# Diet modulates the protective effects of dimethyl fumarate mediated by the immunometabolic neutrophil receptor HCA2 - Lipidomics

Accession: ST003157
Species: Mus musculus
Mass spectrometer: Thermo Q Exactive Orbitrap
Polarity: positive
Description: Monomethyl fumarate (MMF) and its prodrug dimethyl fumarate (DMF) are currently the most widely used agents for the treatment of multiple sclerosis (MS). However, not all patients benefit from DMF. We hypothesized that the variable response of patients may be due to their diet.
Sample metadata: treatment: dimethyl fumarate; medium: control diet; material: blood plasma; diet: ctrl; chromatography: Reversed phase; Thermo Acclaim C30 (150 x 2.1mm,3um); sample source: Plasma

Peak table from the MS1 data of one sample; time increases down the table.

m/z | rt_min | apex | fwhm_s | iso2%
1031.694 | 5.00 | 3.0e5 | 10 | -
511.376 | 5.00 | 2.4e5 | 14 | -
774.293 | 5.00 | 2.1e5 | 27 | -
818.521 | 5.00 | 2.0e5 | 60 | -
999.577 | 5.03 | 1.6e6 | 8 | 26
473.318 | 5.03 | 1.3e6 | 9 | -
511.283 | 5.03 | 1.2e6 | 11 | -
552.310 | 5.03 | 9.5e5 | 9 | -
579.271 | 5.03 | 8.8e5 | 11 | -
369.351 | 5.03 | 8.0e5 | 8 | -
368.425 | 5.03 | 7.8e5 | 9 | -
647.258 | 5.03 | 7.7e5 | 11 | -
1067.565 | 5.03 | 6.1e5 | 8 | -
495.300 | 5.03 | 5.8e5 | 9 | -
784.216 | 5.03 | 4.6e5 | 8 | 56
878.268 | 5.03 | 3.6e5 | 9 | -
715.246 | 5.03 | 3.3e5 | 9 | -
814.561 | 5.03 | 3.3e5 | 25 | -
1135.552 | 5.03 | 3.3e5 | 8 | -
800.909 | 5.03 | 2.4e5 | 19 | -
856.286 | 5.03 | 2.3e5 | 9 | -
919.583 | 5.03 | 2.3e5 | 32 | -
809.514 | 5.03 | 2.2e5 | 42 | -
994.623 | 5.03 | 2.2e5 | 8 | -
836.130 | 5.03 | 2.1e5 | 22 | -
827.124 | 5.03 | 2.1e5 | 18 | -
792.104 | 5.03 | 1.9e5 | 17 | -
893.574 | 5.03 | 1.9e5 | 51 | -
791.903 | 5.03 | 1.9e5 | 42 | -
866.220 | 5.05 | 4.3e5 | 8 | 59
631.164 | 5.05 | 2.2e5 | 9 | -
783.299 | 5.05 | 2.0e5 | 32 | -
809.915 | 5.05 | 2.0e5 | 19 | -
800.708 | 5.05 | 2.0e5 | 19 | -
489.314 | 5.09 | 2.1e5 | 6 | -
765.487 | 5.17 | 2.1e5 | 33 | -
969.376 | 5.19 | 4.8e5 | 39 | -
1012.899 | 5.19 | 3.9e5 | 30 | -
897.567 | 5.19 | 3.6e5 | 14 | -
968.622 | 5.19 | 3.6e5 | 45 | -
941.344 | 5.19 | 2.5e5 | 10 | -
864.544 | 5.19 | 2.3e5 | 14 | -
930.589 | 5.19 | 2.3e5 | 27 | -
930.339 | 5.19 | 2.1e5 | 30 | -
908.324 | 5.19 | 2.0e5 | 26 | -
840.540 | 5.19 | 2.0e5 | 45 | -
1138.728 | 5.19 | 1.9e5 | 53 | -
934.640 | 5.23 | 6.7e6 | 8 | 20
939.595 | 5.23 | 6.3e6 | 8 | 24
955.569 | 5.23 | 5.9e6 | 8 | 25
1013.150 | 5.23 | 4.9e5 | 30 | -
1002.144 | 5.23 | 4.5e5 | 39 | -
990.886 | 5.23 | 4.3e5 | 37 | -
990.635 | 5.23 | 3.5e5 | 30 | -
1023.906 | 5.23 | 3.4e5 | 30 | -
1035.163 | 5.23 | 3.1e5 | 26 | -
853.539 | 5.23 | 3.0e5 | 14 | -
908.574 | 5.23 | 2.9e5 | 11 | -
426.336 | 5.23 | 2.9e5 | 7 | -
1034.913 | 5.23 | 2.7e5 | 33 | -
875.558 | 5.23 | 2.6e5 | 36 | -
928.693 | 5.23 | 2.6e5 | 7 | -
1045.920 | 5.23 | 2.6e5 | 21 | -
1046.170 | 5.23 | 2.5e5 | 26 | -
1023.655 | 5.23 | 2.3e5 | 35 | -
899.087 | 5.23 | 2.3e5 | 52 | -
952.602 | 5.23 | 2.0e5 | 36 | -
875.305 | 5.23 | 2.0e5 | 16 | -
1182.754 | 5.23 | 1.9e5 | 30 | -
854.810 | 5.23 | 1.9e5 | 43 | -
1047.681 | 5.23 | 1.9e5 | 39 | -
536.407 | 5.26 | 7.1e5 | 11 | -
958.118 | 5.26 | 5.4e5 | 43 | -
871.551 | 5.26 | 2.9e5 | 18 | -
880.568 | 5.26 | 2.0e5 | 55 | -
979.880 | 5.29 | 4.3e5 | 42 | -
1001.893 | 5.29 | 4.0e5 | 30 | -
1013.401 | 5.29 | 3.9e5 | 26 | -
946.609 | 5.29 | 2.8e5 | 49 | -
921.352 | 5.29 | 2.1e5 | 37 | -
1056.925 | 5.29 | 2.0e5 | 22 | -
592.433 | 5.31 | 5.7e5 | 12 | -
979.628 | 5.31 | 3.0e5 | 43 | -
1012.650 | 5.31 | 2.7e5 | 39 | -
1035.414 | 5.31 | 2.5e5 | 30 | -
1057.679 | 5.31 | 2.3e5 | 13 | -
843.802 | 5.31 | 2.1e5 | 32 | -
1046.420 | 5.31 | 1.9e5 | 30 | -
564.439 | 5.34 | 1.6e6 | 12 | -
566.418 | 5.34 | 1.5e6 | 12 | -
958.369 | 5.34 | 5.2e5 | 39 | -
1024.913 | 5.34 | 5.2e5 | 30 | -
1013.655 | 5.34 | 4.4e5 | 33 | -
884.667 | 5.34 | 3.7e5 | 8 | -
1035.668 | 5.34 | 2.9e5 | 30 | -
588.400 | 5.34 | 2.8e5 | 10 | -
586.420 | 5.34 | 2.5e5 | 12 | -
661.273 | 5.34 | 2.1e5 | 8 | -
910.093 | 5.34 | 2.0e5 | 52 | -
962.622 | 5.34 | 1.9e5 | 34 | -
538.423 | 5.37 | 5.8e6 | 11 | 6
560.405 | 5.37 | 9.4e5 | 11 | -
1013.906 | 5.37 | 5.5e5 | 33 | -
1002.900 | 5.37 | 5.4e5 | 33 | -
991.641 | 5.37 | 4.8e5 | 37 | -
1047.177 | 5.37 | 3.8e5 | 23 | -
494.360 | 5.37 | 2.7e5 | 8 | -
1034.661 | 5.37 | 2.1e5 | 25 | -
876.569 | 5.37 | 1.9e5 | 30 | -
969.124 | 5.39 | 5.4e5 | 42 | -
992.396 | 5.39 | 5.3e5 | 32 | -
968.873 | 5.39 | 4.6e5 | 45 | -
936.356 | 5.39 | 4.2e5 | 47 | -
946.860 | 5.39 | 3.9e5 | 43 | -
855.062 | 5.39 | 3.7e5 | 54 | -
1024.157 | 5.39 | 3.7e5 | 32 | -
1047.428 | 5.39 | 3.2e5 | 22 | -
903.337 | 5.39 | 2.9e5 | 54 | -
424.320 | 5.39 | 2.6e5 | 7 | -
902.583 | 5.39 | 2.6e5 | 47 | -
827.525 | 5.39 | 2.0e5 | 35 | -
1035.920 | 5.43 | 3.5e5 | 30 | -
1003.402 | 5.46 | 5.0e5 | 32 | -
840.641 | 5.46 | 4.6e5 | 8 | -
957.867 | 5.46 | 4.4e5 | 43 | -
970.635 | 5.46 | 3.8e5 | 33 | -
963.628 | 5.46 | 2.3e5 | 50 | -
832.795 | 5.46 | 2.1e5 | 37 | -
1014.409 | 5.48 | 4.1e5 | 33 | -
700.492 | 5.48 | 2.7e5 | 8 | -
969.881 | 5.50 | 7.3e5 | 36 | -
980.887 | 5.50 | 7.3e5 | 35 | -
1003.152 | 5.50 | 6.5e5 | 33 | -
935.854 | 5.50 | 4.6e5 | 50 | -
992.648 | 5.50 | 4.0e5 | 38 | -
510.452 | 5.50 | 3.6e5 | 10 | -
913.841 | 5.50 | 3.4e5 | 38 | -
1036.673 | 5.50 | 2.7e5 | 37 | -
496.376 | 5.50 | 2.6e5 | 8 | -
924.596 | 5.50 | 2.4e5 | 50 | -
540.340 | 5.50 | 2.0e5 | 6 | -
832.545 | 5.50 | 1.9e5 | 35 | -
821.789 | 5.50 | 1.9e5 | 35 | -
958.874 | 5.53 | 7.7e5 | 40 | -
590.454 | 5.53 | 7.6e5 | 12 | 19
959.125 | 5.53 | 7.6e5 | 40 | -
991.894 | 5.53 | 6.5e5 | 33 | -
980.635 | 5.53 | 5.7e5 | 37 | -
728.589 | 5.53 | 2.0e5 | 7 | -
924.847 | 5.56 | 4.2e5 | 43 | -
484.436 | 5.56 | 2.6e5 | 11 | -
902.834 | 5.56 | 2.6e5 | 54 | -
947.868 | 5.59 | 7.0e5 | 39 | -
796.614 | 5.59 | 6.1e5 | 7 | -
947.616 | 5.59 | 5.8e5 | 45 | -
970.383 | 5.59 | 5.6e5 | 32 | -
969.629 | 5.59 | 5.4e5 | 42 | -
926.359 | 5.59 | 4.2e5 | 35 | -
816.576 | 5.59 | 3.8e5 | 33 | -
822.042 | 5.59 | 3.7e5 | 61 | -
389.973 | 5.59 | 3.5e5 | 113 | -
881.576 | 5.59 | 3.0e5 | 47 | -
935.602 | 5.59 | 2.8e5 | 50 | -
904.346 | 5.59 | 2.7e5 | 39 | -
840.576 | 5.59 | 2.6e5 | 15 | -
1184.099 | 5.59 | 2.1e5 | 52 | -
777.763 | 5.59 | 2.0e5 | 34 | -
799.776 | 5.59 | 1.9e5 | 42 | -
936.862 | 5.62 | 6.8e5 | 32 | -
936.609 | 5.62 | 5.6e5 | 46 | -
915.101 | 5.62 | 5.0e5 | 42 | -
772.549 | 5.62 | 4.9e5 | 25 | -
986.981 | 5.62 | 3.9e5 | 28 | -
800.029 | 5.62 | 3.9e5 | 55 | -
844.056 | 5.62 | 3.6e5 | 59 | -
893.088 | 5.62 | 3.0e5 | 43 | -
1001.321 | 5.62 | 2.4e5 | 39 | -
810.783 | 5.62 | 2.3e5 | 32 | -
891.828 | 5.62 | 2.1e5 | 54 | -
1030.671 | 5.62 | 2.1e5 | 38 | -
1015.997 | 5.62 | 2.0e5 | 29 | -
914.343 | 5.65 | 3.6e5 | 50 | -
970.885 | 5.65 | 2.3e5 | 28 | -
1198.775 | 5.65 | 2.0e5 | 39 | -
853.643 | 5.68 | 7.6e5 | 11 | -
774.565 | 5.68 | 7.5e5 | 23 | -
959.377 | 5.68 | 5.0e5 | 37 | -
914.092 | 5.68 | 4.8e5 | 52 | -
651.384 | 5.68 | 2.8e5 | 9 | -
818.590 | 5.68 | 2.3e5 | 23 | -
804.558 | 5.68 | 1.9e5 | 7 | -
441.297 | 5.71 | 7.5e5 | 32 | -
903.842 | 5.71 | 4.7e5 | 29 | -
796.550 | 5.71 | 4.1e5 | 17 | -
755.561 | 5.74 | 3.1e6 | 10 | 16
782.497 | 5.74 | 3.0e6 | 11 | 13
760.516 | 5.74 | 2.6e6 | 10 | 12
480.278 | 5.74 | 1.3e6 | 10 | -
850.485 | 5.74 | 1.0e6 | 11 | -
738.534 | 5.74 | 8.5e5 | 10 | -
